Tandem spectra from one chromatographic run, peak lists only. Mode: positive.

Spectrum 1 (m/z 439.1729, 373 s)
439.173:100 398.128:71 399.133:27 186.067:25 171.046:8 255.091:5 215.068:5 149.061:5 374.105:5 267.094:4

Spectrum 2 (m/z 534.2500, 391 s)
488.209:100 489.212:41 320.129:33 486.191:31 429.155:28 493.209:25 123.045:20 364.155:17 306.114:16 430.161:16

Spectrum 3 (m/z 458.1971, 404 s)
417.158:100 388.154:73 389.162:52 374.141:41 358.142:38 388.124:36 402.136:36 372.160:32 418.162:30 268.098:28

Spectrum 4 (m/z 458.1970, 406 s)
161.061:100 269.082:87 309.113:77 257.082:56 256.074:35 310.116:21 294.088:21 418.145:20 244.075:17 277.088:17

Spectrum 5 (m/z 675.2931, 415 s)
184.075:100 349.142:28 350.145:12 348.135:5 86.098:4

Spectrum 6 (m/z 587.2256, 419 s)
587.225:100 334.119:61 319.094:16 335.122:13 149.062:7 186.068:7 171.046:7 504.179:7 521.181:6 558.017:6

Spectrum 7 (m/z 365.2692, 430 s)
365.271:100 347.258:20 348.265:5 165.091:4 194.131:3 152.086:3 137.059:3 151.075:2

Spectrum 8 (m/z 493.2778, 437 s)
493.279:100 433.255:34 335.217:22 434.259:12

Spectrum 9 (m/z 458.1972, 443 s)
417.158:100 374.141:48 418.162:40 375.145:16 458.198:10 358.145:9 389.161:9 419.168:6 81.071:5

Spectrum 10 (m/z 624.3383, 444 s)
323.163:100 622.030:26 324.166:20 187.038:18 341.173:4 540.007:3 325.169:3

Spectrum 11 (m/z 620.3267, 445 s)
323.163:100 187.038:18 324.166:12 137.134:7 341.173:5 540.007:5 385.060:3

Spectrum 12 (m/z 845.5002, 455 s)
845.502:100 551.284:4 535.286:4

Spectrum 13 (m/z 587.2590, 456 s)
587.264:100 348.136:76 333.110:36 550.162:28 521.125:18 349.138:15 334.115:9 291.233:9 186.065:6 558.012:6

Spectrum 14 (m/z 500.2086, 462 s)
459.167:100 460.171:32 416.149:25 417.157:15 374.135:10 418.170:7 375.141:7 458.162:5 500.207:4 431.173:4

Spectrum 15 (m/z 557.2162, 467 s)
421.127:100 557.220:71 422.129:29 409.164:25 169.048:23 513.191:12 363.125:11 410.161:9 367.120:7 471.140:6

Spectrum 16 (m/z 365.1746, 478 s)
229.048:100 365.179:17 230.052:10 220.118:5

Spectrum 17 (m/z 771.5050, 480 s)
609.454:100 610.457:41 771.504:27 611.462:11 591.440:9 517.407:4 592.444:3 197.133:3 145.103:3 501.356:3

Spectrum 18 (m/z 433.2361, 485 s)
229.047:100 187.039:46 312.302:15 311.299:14 433.236:9 230.053:7 247.058:6 188.040:5

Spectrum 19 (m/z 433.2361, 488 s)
229.048:100 187.037:42 433.239:15 230.049:6 311.295:6 143.087:5 188.039:5 391.228:3 247.055:3 119.087:3

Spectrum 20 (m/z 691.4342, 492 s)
593.456:100 691.434:87 184.075:64 594.460:33 537.437:19 519.419:14 595.463:10 611.476:8 520.427:7 673.424:7

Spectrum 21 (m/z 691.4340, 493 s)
184.075:100 593.457:43 691.431:33 594.461:23 519.419:8 611.466:6 537.434:6 538.432:5 86.100:4 177.091:4

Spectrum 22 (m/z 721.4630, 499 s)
507.406:100 587.466:52 467.374:49 275.200:27 605.482:22 508.411:20 184.074:19 588.467:16 313.276:16 468.383:13

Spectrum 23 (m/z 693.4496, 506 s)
184.075:100 693.448:52 595.473:44 596.476:21 185.077:20 521.435:11 539.451:7 522.444:4 613.481:4 124.999:3

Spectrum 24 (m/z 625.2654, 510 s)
622.029:100 623.032:25 540.007:14 477.991:5 558.018:5 475.994:3 455.988:3 541.011:2 415.972:2 331.953:2

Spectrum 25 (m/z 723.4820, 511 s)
507.405:100 467.372:57 589.484:47 508.410:37 184.075:28 468.376:28 607.493:26 590.486:21 313.274:20 155.012:18

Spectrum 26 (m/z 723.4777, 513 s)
467.374:100 507.402:79 589.484:40 607.493:38 468.378:33 184.076:31 277.218:26 508.407:25 313.275:23 590.487:17

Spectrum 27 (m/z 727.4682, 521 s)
171.043:100 375.230:62 376.233:19 172.048:7 184.074:5 530.393:3 334.187:3 627.455:3 587.492:3 529.388:3

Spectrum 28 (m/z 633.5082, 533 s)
633.507:100 439.378:12 411.347:8 383.317:7 355.286:6 467.410:5 461.359:5 155.142:5 331.213:5 489.390:4

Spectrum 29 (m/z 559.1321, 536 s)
559.131:100 357.069:13 301.058:7 286.008:6 299.063:6 223.068:6 225.046:5 355.067:4

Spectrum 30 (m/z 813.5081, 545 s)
813.512:100 184.075:28 519.298:9 535.287:7 520.295:4 633.505:4 536.291:3 634.511:2

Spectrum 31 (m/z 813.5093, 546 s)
813.511:100 184.076:37 519.291:13 535.294:9 633.510:4 305.980:3

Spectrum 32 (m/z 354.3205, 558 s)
184.075:100 264.270:55 125.000:18 265.273:16 86.100:7 185.078:4 104.108:4 82.066:4 98.986:3

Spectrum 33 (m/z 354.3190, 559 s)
184.074:100 264.269:55 125.000:19 265.276:14 82.067:4 185.073:3

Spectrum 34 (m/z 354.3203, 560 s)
184.074:100 264.271:62 125.001:27 265.274:16 86.099:8 185.077:6 98.984:4 256.266:3 82.069:3 93.073:2

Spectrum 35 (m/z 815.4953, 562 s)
184.075:100 259.206:38 313.275:29 333.248:16 589.482:12 231.211:9 241.197:8 633.506:6 634.513:5 314.280:5

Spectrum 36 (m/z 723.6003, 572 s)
723.601:100 542.490:1 666.482:1 543.495:1

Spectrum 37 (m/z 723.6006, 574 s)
723.601:100 542.492:2 666.482:2 184.073:1 361.275:1 579.522:1

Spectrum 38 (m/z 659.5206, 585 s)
659.521:100 184.076:18 355.288:10 437.361:9 493.428:8 377.275:8 411.350:6 465.394:5 95.089:5

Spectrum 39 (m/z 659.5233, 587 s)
659.522:100 184.074:24 465.392:13 355.277:7 377.277:7 437.363:6 493.423:6 488.380:6 494.428:5

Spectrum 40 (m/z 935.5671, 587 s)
935.569:100 764.518:8 325.162:5 323.145:5 765.513:5 623.503:4 329.160:4 681.349:3 633.498:3 657.356:3

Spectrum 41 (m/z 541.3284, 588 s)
337.142:100 338.146:22 201.018:11 541.329:11 355.152:5 339.152:4 283.284:3 202.022:3

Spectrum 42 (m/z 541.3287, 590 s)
337.143:100 338.146:21 201.017:17 541.327:13 355.152:7 339.145:3 283.269:3 405.198:3 356.152:3 282.280:2

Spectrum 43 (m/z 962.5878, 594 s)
962.585:100 618.620:67 264.269:64 619.624:30 282.281:15 265.273:15 638.644:14 600.598:12 620.641:11 601.594:9

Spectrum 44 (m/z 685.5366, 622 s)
685.534:100 569.458:6 384.322:6 547.470:6 549.492:5

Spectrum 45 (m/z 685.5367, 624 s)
685.535:100 547.473:9 381.298:8 383.314:6 569.465:5

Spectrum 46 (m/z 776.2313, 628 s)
355.071:100 299.062:51 359.029:48 223.064:42 356.072:41 371.104:34 633.507:27 285.011:25 429.089:16 281.051:16

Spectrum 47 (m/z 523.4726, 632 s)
523.473:100 95.088:26 145.104:17 137.134:16 109.105:12 211.206:10 185.133:9

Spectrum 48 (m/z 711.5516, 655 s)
711.554:100 601.514:12 409.331:9 623.502:6 429.296:6 407.316:5 431.321:5 709.590:5 549.496:4 523.476:4

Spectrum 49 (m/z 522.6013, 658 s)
522.599:100 381.329:5

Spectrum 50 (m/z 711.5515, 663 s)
711.553:100 708.609:28 407.316:10 409.335:9 709.613:7 429.302:6 601.521:6 431.311:6 623.497:5 411.347:5

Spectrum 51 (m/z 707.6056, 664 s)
707.605:100 705.569:42 601.520:18 409.332:18 407.315:17 184.074:13 411.349:10 551.500:10 431.303:9 429.299:7

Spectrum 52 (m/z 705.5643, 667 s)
705.566:100 184.074:37 407.314:19 551.507:14 409.334:13 449.323:13 573.485:10 577.521:10 239.245:10 155.067:10

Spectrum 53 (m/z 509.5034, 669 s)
282.281:100 254.248:100 283.283:20 255.252:19 310.312:19 226.219:18 271.275:15 253.264:14 281.293:12 299.307:11

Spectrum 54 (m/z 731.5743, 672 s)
731.578:100 577.525:14 599.498:12 449.329:10 155.072:10 589.518:9 729.566:8 600.507:7 265.251:6 355.286:5

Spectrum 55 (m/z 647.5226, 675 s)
647.521:100 537.485:13 369.301:10 645.502:8 405.301:6 397.330:5 335.258:4 391.284:4 155.142:4 453.400:4

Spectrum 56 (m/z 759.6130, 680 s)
759.609:100 321.243:16 757.596:14 184.076:10 531.409:5 439.387:4

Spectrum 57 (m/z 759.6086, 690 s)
759.609:100 321.241:19 757.596:17 184.072:12 503.368:8 673.530:7 293.208:6 439.382:5 504.383:5 757.500:5

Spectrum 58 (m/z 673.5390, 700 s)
673.538:100 563.503:8 369.301:7 585.482:7 391.285:5 564.505:5 409.332:4 417.300:3 370.303:3 431.319:3

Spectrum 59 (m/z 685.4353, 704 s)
685.434:100

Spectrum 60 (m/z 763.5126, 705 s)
101.072:100 761.624:61 760.614:22 699.556:8 759.618:6 102.076:5 465.396:4 439.383:4 123.042:4 700.568:4

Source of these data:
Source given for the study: food metagenome
Mass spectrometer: maXis
Sample: material: Betel_nut_leaf; food category: food_source_plant; extract: ethanol-water (19:1); method: C18 reverse phase UHPLC, ESI positive, Bruker maXis impact HD; setting: solid material, frozen
Title: GFOP - Food - Beverage - Data set 1
